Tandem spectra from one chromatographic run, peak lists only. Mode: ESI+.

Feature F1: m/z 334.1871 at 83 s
<peaks>
85.0241:50
137.0570:160
145.0470:38
149.0565:855
150.0605:168
173.0818:74
188.0619:36
196.0383:47
206.0087:90
224.0204:78
239.0957:39
269.9658:64
275.1139:46
287.9849:71
292.0941:46
295.9987:40
305.9940:164
310.9976:71
317.0709:36
334.1847:999
</peaks>

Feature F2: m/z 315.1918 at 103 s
<peaks>
130.0466:72
149.0561:999
150.0608:51
154.0828:272
162.0749:75
162.1096:141
172.9810:72
194.8549:56
195.1364:43
196.9708:59
199.0442:93
208.9593:69
214.0012:64
214.9656:45
253.1251:77
256.9921:77
268.9258:56
276.9863:61
280.9854:53
313.2202:48
315.1949:709
</peaks>

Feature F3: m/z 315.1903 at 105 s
<peaks>
97.0231:56
104.9872:47
133.0488:31
149.0552:366
154.0861:366
154.9394:26
172.0900:131
188.0659:36
205.9632:34
208.9980:34
214.9521:39
232.0060:28
232.9759:101
249.1370:49
252.0356:44
256.1236:110
257.1111:31
265.0693:31
272.9258:29
283.9767:38
315.1908:999
</peaks>

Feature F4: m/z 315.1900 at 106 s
<peaks>
85.0237:52
139.0891:61
141.0522:52
149.0580:805
151.0377:52
154.0833:410
155.0931:43
155.1117:54
172.0956:151
211.8979:43
215.1330:45
227.0775:52
229.9899:56
247.0442:63
251.0412:50
256.1191:262
256.9835:41
257.1241:65
315.1929:999
</peaks>

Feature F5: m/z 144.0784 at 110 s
<peaks>
84.9545:111
115.0570:62
129.0094:51
144.0779:999
</peaks>

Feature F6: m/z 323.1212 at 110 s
<peaks>
165.0515:47
183.0110:47
195.0573:80
204.0492:49
264.9928:87
277.1126:54
278.0985:131
306.0764:45
306.1091:84
307.0984:38
308.1159:38
315.1244:45
321.1523:52
323.1194:999
</peaks>

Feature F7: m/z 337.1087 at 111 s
<peaks>
120.0734:86
142.0819:33
142.9930:33
144.0794:52
145.0578:36
163.0432:40
166.0842:139
173.0527:30
175.0648:32
176.9116:26
177.0993:27
180.1041:39
203.0375:30
208.0937:27
216.0308:23
221.0101:27
223.1059:66
235.1079:34
250.8543:46
253.1174:30
263.0227:34
269.9146:29
274.1113:59
276.9679:30
278.8684:33
293.1142:26
302.1088:26
312.0706:37
321.2724:30
337.1058:999
</peaks>

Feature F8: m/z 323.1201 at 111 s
<peaks>
131.1186:34
151.0480:60
152.0308:60
152.0435:64
166.0336:36
169.0727:58
170.0581:41
191.1399:34
195.0543:102
203.1017:57
264.9481:32
277.0350:45
277.0715:49
281.1705:45
282.9557:34
306.1008:64
321.1504:41
323.1213:999
</peaks>

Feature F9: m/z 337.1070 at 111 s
<peaks>
119.9516:28
120.0757:166
121.0819:37
127.0433:28
128.0329:22
129.0318:36
132.0627:25
136.0781:22
145.0594:71
158.8901:20
159.1093:33
166.0828:199
173.0529:142
198.9962:21
223.1114:75
235.1109:69
235.1515:35
248.0601:48
263.1132:28
274.1196:55
294.0135:22
333.0447:17
337.1059:999
</peaks>

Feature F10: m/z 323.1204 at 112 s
<peaks>
123.0606:68
124.0150:73
153.0358:78
155.9885:51
194.0890:56
195.0614:58
217.0186:41
253.1148:44
262.0935:41
263.0906:51
270.0536:51
277.1133:56
278.1046:90
302.9280:56
304.0666:129
306.0933:68
307.1109:78
308.0972:68
323.1196:999
</peaks>

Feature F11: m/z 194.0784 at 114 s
<peaks>
89.0615:56
94.0574:79
113.9827:62
123.0025:191
136.9157:73
149.0220:68
151.0862:68
153.0952:51
157.0195:65
173.1011:48
179.0939:84
191.0253:53
194.0756:999
</peaks>

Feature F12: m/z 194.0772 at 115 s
<peaks>
89.0552:79
94.0515:53
123.0028:185
129.0168:55
135.0362:198
135.9935:42
136.0734:42
136.9371:79
150.0319:58
150.9316:53
158.9955:53
175.0954:61
194.0774:999
</peaks>

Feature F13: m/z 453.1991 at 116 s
<peaks>
114.0987:13
129.0718:14
147.0406:111
149.0569:15
187.0014:17
210.0848:14
212.0098:16
237.0798:19
260.1241:25
261.1242:17
263.0958:12
277.1657:287
278.1677:20
279.0600:13
279.0863:13
279.1457:13
352.0144:15
377.1463:14
453.1979:999
</peaks>

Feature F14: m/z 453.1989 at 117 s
<peaks>
115.0813:37
147.0421:169
153.0499:23
213.1343:64
218.1201:30
224.0553:23
229.0317:33
260.8653:27
261.1482:38
275.8641:28
276.1456:35
277.1640:306
278.1623:68
278.2114:34
279.0775:20
298.1086:34
334.0241:20
337.0181:21
368.9008:20
389.0371:67
395.1575:21
395.1870:35
451.3711:25
453.1995:999
</peaks>

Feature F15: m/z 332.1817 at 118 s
<peaks>
110.0914:43
138.0339:49
141.0914:59
149.0576:999
150.0622:66
168.0631:80
173.0568:42
183.1139:69
187.1050:531
187.9407:55
188.1131:45
203.1373:42
210.0709:49
215.1028:241
216.1058:149
224.0355:50
249.9879:45
253.1177:49
269.9655:61
330.1697:94
332.1832:127
</peaks>

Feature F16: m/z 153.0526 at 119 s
<peaks>
93.0287:48
107.0440:999
108.0381:48
111.0398:48
125.0555:291
143.0401:64
153.0505:436
</peaks>

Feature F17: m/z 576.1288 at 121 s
<peaks>
192.0295:78
210.0424:67
218.0127:59
236.0225:166
254.0320:144
327.0994:46
371.0913:57
397.0711:448
398.0763:86
415.0814:999
416.0847:221
417.0855:67
</peaks>

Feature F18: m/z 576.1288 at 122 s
<peaks>
236.0229:92
254.0351:102
327.1038:58
371.0884:44
397.0700:471
398.0783:105
415.0814:999
416.0842:172
</peaks>

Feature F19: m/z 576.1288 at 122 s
<peaks>
174.0211:95
180.0661:45
192.0305:124
210.0431:87
218.0098:72
236.0218:168
254.0309:195
327.1014:90
328.1107:40
345.1172:50
358.0615:58
397.0726:703
398.0745:137
399.0712:57
415.0812:999
416.0837:246
</peaks>

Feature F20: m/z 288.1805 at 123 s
<peaks>
85.0595:152
87.0980:17
105.0294:146
112.0390:31
113.0591:15
125.0552:15
128.0658:18
135.0497:16
144.1100:16
145.0474:16
147.0680:16
151.0748:14
174.0181:17
174.9598:21
180.0619:75
181.0860:46
182.0537:14
192.0307:29
192.9406:16
208.1037:20
210.0460:44
224.0565:29
228.0512:26
229.1035:130
230.1066:14
236.0195:24
237.0294:17
240.1301:27
242.0427:17
254.0319:42
255.0459:23
257.0397:24
261.0954:16
264.1378:20
286.1401:21
288.1815:999
</peaks>

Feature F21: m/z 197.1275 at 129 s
<peaks>
93.0669:25
133.0809:29
140.0421:31
153.0468:35
154.9444:40
169.1105:37
169.1303:43
179.0731:48
180.1000:52
183.9527:34
190.9539:34
197.1265:999
</peaks>

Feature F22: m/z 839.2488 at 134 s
<peaks>
113.9972:185
166.0308:64
184.0413:398
185.0446:40
190.0477:97
207.0771:43
208.0414:806
209.0443:98
217.0632:65
234.0857:151
350.0811:88
373.0844:215
390.1128:999
391.1162:213
392.1133:58
450.1455:97
451.1469:45
606.1708:100
839.2509:69
</peaks>

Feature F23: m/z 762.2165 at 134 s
<peaks>
113.9960:330
184.0412:547
186.0329:45
190.0484:227
208.0412:999
209.0455:105
210.0385:56
373.0868:218
390.1122:320
391.1240:102
</peaks>

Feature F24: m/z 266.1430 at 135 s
<peaks>
84.0379:146
85.0231:151
107.0368:41
123.0536:71
129.0655:147
130.0454:999
131.0499:83
136.0711:102
147.0732:179
185.0903:44
207.0653:397
209.0659:60
221.1251:44
245.0431:82
251.1019:41
255.0403:45
</peaks>

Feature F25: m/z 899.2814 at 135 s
<peaks>
140.0419:75
144.0084:79
184.0414:268
185.0450:57
207.0748:182
217.0634:346
218.0648:79
234.0866:673
235.0902:114
350.0822:424
351.0855:83
390.1109:999
391.1138:218
392.1170:62
433.1209:214
434.1290:55
450.1451:588
451.1459:115
452.1477:67
666.1996:325
667.2013:111
668.1918:45
683.2249:56
839.2398:42
899.2875:90
</peaks>

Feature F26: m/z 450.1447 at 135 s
<peaks>
100.0348:49
101.0667:66
113.0312:183
113.9962:61
140.0429:508
140.0660:143
144.0087:700
145.0105:47
166.0307:44
171.0735:53
184.0416:983
185.0447:96
186.0541:80
190.0502:52
207.0751:823
208.0413:159
208.0772:71
217.0626:429
218.0666:50
234.0862:999
235.0827:68
350.0815:505
351.0810:103
356.1231:93
390.1120:788
391.1146:147
</peaks>

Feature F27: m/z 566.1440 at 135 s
<peaks>
113.9981:426
115.0012:41
166.0412:131
184.0410:628
185.0439:90
190.0460:149
208.0418:999
209.0420:92
234.0883:60
243.1303:40
265.1151:74
360.0795:130
373.0843:110
374.0985:40
390.1135:183
564.2585:109
566.1481:44
</peaks>

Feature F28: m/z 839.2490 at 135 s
<peaks>
113.9957:335
115.9891:43
138.0303:45
140.0440:49
152.0715:40
166.0290:72
170.0652:40
184.0409:384
185.0434:53
186.0346:58
190.0455:90
207.0739:219
208.0427:653
209.0402:113
210.0288:59
217.0647:88
218.0639:83
219.0570:42
224.1180:42
234.0816:66
237.0420:51
265.1191:49
345.0061:49
345.1038:43
350.0798:183
373.0864:176
374.0865:55
389.0963:42
390.1128:999
390.1739:42
391.1209:195
392.1050:43
450.1497:239
606.1642:118
607.1911:76
839.2482:44
</peaks>

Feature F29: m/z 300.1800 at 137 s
<peaks>
85.0246:40
93.0667:17
114.0627:18
122.0565:15
130.0610:66
131.0647:20
139.0506:15
139.0732:39
140.0475:15
145.0483:29
171.0883:18
172.0359:29
173.0409:20
177.0873:21
181.1099:16
185.0441:18
185.0655:16
197.0721:19
197.1302:16
212.0714:24
215.0803:18
221.0420:19
223.0939:134
224.0962:29
228.0771:21
232.1204:35
241.0913:24
243.1340:19
248.1254:15
256.1018:41
256.2013:20
259.0789:22
265.1068:18
285.1216:18
298.1781:36
300.1804:999
</peaks>

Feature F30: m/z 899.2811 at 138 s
<peaks>
144.0083:232
184.0406:64
207.0755:164
217.0630:114
234.0874:280
350.0808:999
351.0819:154
352.0787:59
390.1111:162
450.1444:945
451.1488:269
452.1410:79
666.1998:43
</peaks>

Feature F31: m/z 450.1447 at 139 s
<peaks>
100.0347:66
101.0666:53
113.0319:73
140.0424:185
144.0084:871
145.0107:44
146.0030:44
171.0747:61
184.0417:167
207.0752:559
217.0638:394
234.0862:629
235.0887:69
350.0811:999
351.0821:146
352.0804:45
390.1117:178
</peaks>

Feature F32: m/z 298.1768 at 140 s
<peaks>
85.0228:26
89.0526:28
113.0612:20
114.0616:101
132.0447:21
133.0852:46
139.0732:20
148.0693:22
158.1069:21
159.1105:23
173.0436:42
177.1145:34
183.1369:21
187.1449:28
191.1332:27
206.0752:24
207.1027:29
212.0698:32
215.1286:20
217.0373:22
217.0598:32
217.1005:20
220.0692:23
232.1152:61
233.1293:22
241.1133:20
263.1475:129
264.1446:35
275.0741:23
280.0780:23
280.1666:351
280.1996:25
281.1656:40
296.1578:48
296.2001:34
298.1761:999
</peaks>

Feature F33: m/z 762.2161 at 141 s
<peaks>
113.9971:326
166.0318:66
166.0446:70
184.0412:520
190.0480:188
208.0412:999
209.0425:89
210.0369:47
373.0866:337
374.0901:95
390.1120:567
391.1143:97
392.1131:46
</peaks>

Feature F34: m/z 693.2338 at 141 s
<peaks>
113.9967:73
129.0633:47
130.0604:176
147.0739:104
158.0570:46
184.0419:98
190.0488:65
208.0402:220
286.1191:42
287.1020:65
304.1293:999
305.1314:226
373.0851:46
390.1096:77
</peaks>

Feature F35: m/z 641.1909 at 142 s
<peaks>
113.9976:314
166.0303:91
166.0492:93
177.0527:130
184.0408:593
185.0444:47
190.0493:140
208.0410:999
209.0439:130
279.0438:78
282.0778:41
345.0899:49
373.0847:338
374.0874:62
390.1135:387
391.1169:89
392.1154:50
</peaks>

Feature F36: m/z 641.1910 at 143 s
<peaks>
113.9957:490
134.0347:56
145.0259:50
166.0304:197
177.0521:938
178.0482:42
184.0414:713
185.0453:130
190.0502:157
191.0543:100
207.0750:125
207.7996:52
207.8614:49
208.0399:999
209.0418:252
210.0338:56
215.1090:50
252.0868:357
253.0974:94
255.1037:49
263.1471:47
274.0651:58
303.0816:58
319.0962:53
369.1184:44
373.0844:379
390.1110:487
391.1147:172
392.0759:56
392.1073:99
393.1643:44
410.1175:44
467.1907:64
576.4359:58
626.4271:52
639.2732:55
</peaks>

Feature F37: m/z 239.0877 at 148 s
<peaks>
94.0711:34
120.0613:40
145.0530:32
163.0721:25
168.0341:35
169.0105:40
177.0868:38
178.0068:28
180.0695:34
181.0680:27
194.0534:43
205.0778:27
222.1473:38
224.1283:38
229.1917:37
235.0730:44
239.0871:999
</peaks>

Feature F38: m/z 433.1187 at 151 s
<peaks>
113.9963:720
114.9987:93
122.0560:253
135.0784:76
137.0538:108
141.0129:71
143.0619:67
152.0618:69
153.9951:76
165.0626:631
166.0283:383
167.0325:249
174.0486:67
180.0398:76
182.1261:89
184.0389:638
185.0476:102
190.0478:999
191.0486:119
200.0906:69
207.0282:110
208.0430:891
209.0417:143
221.1479:180
224.0237:74
224.1339:74
239.1628:102
250.0813:497
299.0839:89
315.1282:78
345.0885:82
373.0883:82
414.1140:69
431.1553:97
431.1840:106
431.2270:97
</peaks>

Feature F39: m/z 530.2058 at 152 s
<peaks>
122.0236:119
127.0330:85
205.0826:90
233.1179:115
235.1089:119
237.1196:79
241.0488:95
243.1091:112
248.1306:81
261.1074:103
261.2056:173
271.1005:119
289.1071:250
303.1294:85
305.1034:135
307.1107:95
309.1324:90
326.0984:90
327.1525:211
329.1720:81
331.1395:95
333.0698:88
345.1653:286
355.1583:126
373.1609:862
374.1655:151
391.1734:999
392.1807:225
423.1454:83
424.1388:106
494.2207:103
512.1880:560
513.2471:135
514.2101:103
515.2188:99
530.2065:448
</peaks>

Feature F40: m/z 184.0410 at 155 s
<peaks>
90.9428:43
94.0596:42
111.0225:62
115.0345:41
138.0335:140
166.0294:999
184.0415:535
</peaks>

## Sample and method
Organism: Homo sapiens
MS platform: maXis
Material: urine
Clinical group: healthy
Data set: DrugMetabolism
Keywords: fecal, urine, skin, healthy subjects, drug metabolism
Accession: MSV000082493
